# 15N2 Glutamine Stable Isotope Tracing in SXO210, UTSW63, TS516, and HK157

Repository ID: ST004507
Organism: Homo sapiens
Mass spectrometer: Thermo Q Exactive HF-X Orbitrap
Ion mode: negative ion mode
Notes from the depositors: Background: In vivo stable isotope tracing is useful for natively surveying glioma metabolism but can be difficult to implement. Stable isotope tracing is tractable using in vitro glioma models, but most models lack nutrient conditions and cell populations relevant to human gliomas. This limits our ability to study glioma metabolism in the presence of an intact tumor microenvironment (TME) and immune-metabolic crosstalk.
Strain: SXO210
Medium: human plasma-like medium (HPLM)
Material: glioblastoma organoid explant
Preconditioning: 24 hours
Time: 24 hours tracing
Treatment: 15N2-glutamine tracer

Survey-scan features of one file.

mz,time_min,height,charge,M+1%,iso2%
133.016,9.79,2.5e5,-,-,-
258.921,9.79,2.4e5,-,-,-
164.980,9.81,9.6e5,-,-,-
565.048,9.81,4.7e5,1,19,-
77.040,9.81,1.8e5,-,-,-
225.253,9.81,1.6e5,-,-,-
133.043,9.81,8.0e4,-,-,-
154.966,9.81,6.0e4,-,-,-
121.022,9.81,5.9e4,-,-,-
196.065,9.81,5.8e4,-,-,-
195.030,9.81,5.5e4,-,-,-
165.031,9.83,1.9e5,-,-,-
362.051,9.83,1.6e5,-,-,-
182.997,9.83,1.4e5,-,-,-
337.000,9.83,1.3e5,-,-,-
91.030,9.83,9.5e4,-,-,-
199.001,9.83,8.1e4,-,-,-
140.986,9.83,6.4e4,-,-,-
118.041,9.83,6.3e4,-,-,-
139.004,9.83,5.5e4,-,-,-
165.016,9.85,1.0e6,-,-,-
101.025,9.85,4.9e5,-,-,-
83.025,9.85,3.8e5,-,-,-
121.026,9.85,2.5e5,-,-,-
341.025,9.85,1.3e5,-,-,-
97.041,9.85,9.4e4,-,-,-
363.048,9.85,8.5e4,-,-,-
356.999,9.85,6.2e4,-,-,-
587.030,9.85,6.1e4,-,-,-
82.030,9.85,5.9e4,-,-,-
160.962,9.85,5.9e4,-,-,-
200.955,9.85,5.7e4,-,-,-
137.996,9.87,1.3e5,-,-,-
378.981,9.87,6.9e4,-,-,-
127.003,9.87,5.6e4,-,-,-
106.041,9.89,9.9e5,-,-,-
168.991,9.89,2.5e5,-,-,-
99.009,9.89,1.3e5,-,-,-
125.035,9.89,8.6e4,-,-,-
134.036,9.89,8.5e4,-,-,-
136.051,9.89,7.9e4,-,-,-
110.036,9.89,7.9e4,-,-,-
121.038,9.89,7.7e4,-,-,-
87.047,9.89,5.4e4,-,-,-
174.041,9.91,5.6e4,-,-,-
147.030,9.93,9.1e4,-,-,-
233.155,9.93,6.9e4,-,-,-
77.040,9.95,2.0e5,-,-,-
152.986,9.95,1.9e5,-,-,-
155.005,9.95,1.5e5,-,-,-
154.947,9.97,6.4e5,-,-,-
165.007,9.97,2.1e5,-,-,-
310.902,9.97,2.1e5,-,-,-
275.088,9.97,1.9e5,-,-,-
370.869,9.97,1.8e5,-,-,-
233.924,9.97,1.3e5,-,-,-
158.989,9.97,9.5e4,-,-,-
234.921,9.97,8.2e4,-,-,-
196.983,9.97,6.4e4,-,-,-
165.036,9.99,1.9e5,-,-,-
225.251,9.99,1.6e5,-,-,-
153.030,9.99,1.0e5,-,-,-
165.055,9.99,8.2e4,-,-,-
156.066,9.99,5.6e4,-,-,-
131.071,10.00,7.4e4,-,-,-
87.009,10.02,3.3e5,-,-,-
96.977,10.02,6.3e4,-,-,-
199.134,10.02,6.1e4,-,-,-
155.037,10.02,5.8e4,-,-,-
124.004,10.04,7.4e4,-,-,-
150.002,10.04,6.7e4,-,-,-
363.007,10.04,5.4e4,-,-,-
168.990,10.06,7.7e4,-,-,-
99.009,10.08,1.5e5,-,-,-
140.986,10.08,6.7e4,-,-,-
80.012,10.08,5.9e4,-,-,-
233.978,10.08,5.5e4,-,-,-
116.035,10.10,2.1e5,-,-,-
241.980,10.10,1.9e5,-,-,-
142.996,10.10,1.5e5,-,-,-
220.944,10.10,1.2e5,-,-,-
165.040,10.10,7.7e4,-,-,-
166.063,10.10,7.3e4,-,-,-
165.983,10.10,7.3e4,-,-,-
335.902,10.10,7.2e4,-,-,-
204.970,10.10,6.5e4,-,-,-
154.966,10.10,6.0e4,-,-,-
165.007,10.12,2.3e5,-,-,-
225.252,10.12,2.1e5,-,-,-
340.924,10.12,1.3e5,-,-,-
155.037,10.12,6.7e4,-,-,-
165.067,10.12,6.1e4,-,-,-
300.490,10.12,6.0e4,-,-,-
98.967,10.14,4.3e5,-,-,-
140.012,10.14,3.7e5,-,-,-
160.061,10.14,3.6e5,-,-,-
121.005,10.14,3.3e5,-,-,-
165.002,10.14,2.6e5,-,-,-
116.972,10.14,2.4e5,-,-,-
77.040,10.14,2.0e5,-,-,-
132.946,10.14,1.1e5,-,-,-
416.962,10.14,8.7e4,-,-,-
338.066,10.14,8.5e4,-,-,-
132.057,10.14,7.6e4,-,-,-
88.042,10.14,6.3e4,-,-,-
263.475,10.14,5.7e4,-,-,-
146.046,10.16,1.1e6,-,-,-
124.007,10.16,1.0e6,-,-,-
165.058,10.16,7.3e5,-,-,-
179.056,10.16,7.2e5,-,-,-
208.934,10.16,5.3e5,-,-,-
166.054,10.16,5.2e5,1,7,-
239.077,10.16,3.4e5,-,-,-
347.003,10.16,2.2e5,-,-,-
210.931,10.16,2.0e5,-,-,-
161.045,10.16,1.9e5,-,-,-
237.091,10.16,1.9e5,-,-,-
353.028,10.16,1.1e5,-,-,-
166.018,10.16,9.7e4,-,-,-
196.065,10.16,8.0e4,-,-,-
135.031,10.16,7.2e4,-,-,-
147.030,10.16,6.5e4,-,-,-
209.934,10.16,5.7e4,-,-,-
338.984,10.18,1.3e5,-,-,-
426.022,10.18,1.0e5,-,-,-
156.994,10.18,7.2e4,-,-,-
505.988,10.20,5.0e5,1,11,-
633.127,10.20,1.4e5,-,-,-
95.980,10.20,9.4e4,-,-,-
112.015,10.20,6.3e4,-,-,-
99.045,10.20,5.7e4,-,-,-
611.145,10.22,7.9e5,1,21,10
309.171,10.22,8.0e4,-,-,-
527.970,10.22,6.4e4,-,-,-
649.101,10.22,5.8e4,-,-,-
165.028,10.24,1.9e5,-,-,-
90.971,10.24,9.4e4,-,-,-
299.026,10.24,7.0e4,-,-,-
313.053,10.24,6.1e4,-,-,-
305.068,10.26,4.1e5,2,24,-
166.025,10.26,7.9e4,-,-,-
232.924,10.28,9.6e5,-,-,-
232.979,10.28,6.1e5,-,-,-
265.148,10.28,5.0e5,-,-,-
325.184,10.28,4.6e5,-,-,-
311.169,10.28,4.0e5,1,16,-
310.902,10.28,2.9e5,-,-,-
173.957,10.28,2.8e5,-,-,-
292.891,10.28,2.8e5,-,-,-
339.200,10.28,2.2e5,-,-,-
286.912,10.28,1.8e5,-,-,-
174.955,10.28,1.7e5,-,-,-
297.153,10.28,1.5e5,-,-,-
233.924,10.28,1.2e5,-,-,-
292.946,10.28,1.1e5,-,-,-
233.979,10.28,6.1e4,-,-,-
314.928,10.28,5.6e4,-,-,-
74.025,10.30,3.3e5,-,-,-
236.023,10.30,2.6e5,-,-,-
137.003,10.30,2.2e5,-,-,-
272.000,10.30,6.4e4,-,-,-
198.992,10.30,6.3e4,-,-,-
147.030,10.30,5.9e4,-,-,-
165.059,10.31,7.9e5,-,-,-
336.898,10.31,1.9e5,-,-,-
165.010,10.31,1.7e5,-,-,-
125.900,10.31,1.5e5,-,-,-
276.931,10.31,1.3e5,-,-,-
94.995,10.31,1.2e5,-,-,-
262.955,10.31,1.2e5,-,-,-
246.981,10.31,1.1e5,-,-,-
195.008,10.31,6.8e4,-,-,-
82.030,10.31,6.3e4,-,-,-
87.009,10.33,5.5e5,-,-,-
165.036,10.33,2.4e5,-,-,-
238.994,10.33,8.3e4,-,-,-
234.976,10.33,6.0e4,-,-,-
122.033,10.35,9.3e5,-,-,-
106.041,10.35,5.3e5,-,-,-
121.005,10.35,3.0e5,-,-,-
119.011,10.35,1.3e5,-,-,-
165.015,10.37,7.0e5,-,-,-
165.040,10.37,1.0e5,-,-,-
154.966,10.37,5.5e4,-,-,-
168.981,10.39,7.6e5,-,-,-
181.009,10.39,2.1e5,-,-,-
127.001,10.39,6.8e4,-,-,-
164.979,10.41,7.9e5,1,11,-
155.005,10.41,1.5e5,-,-,-
223.020,10.41,1.1e5,-,-,-
328.925,10.43,1.3e5,-,-,-
121.039,10.43,8.6e4,-,-,-
147.030,10.43,6.5e4,-,-,-
121.054,10.47,3.6e5,-,-,-
77.040,10.47,2.3e5,-,-,-
158.009,10.47,1.9e5,-,-,-
119.059,10.47,1.5e5,-,-,-
166.062,10.47,1.2e5,-,-,-
172.970,10.47,9.8e4,-,-,-
166.026,10.47,8.1e4,-,-,-
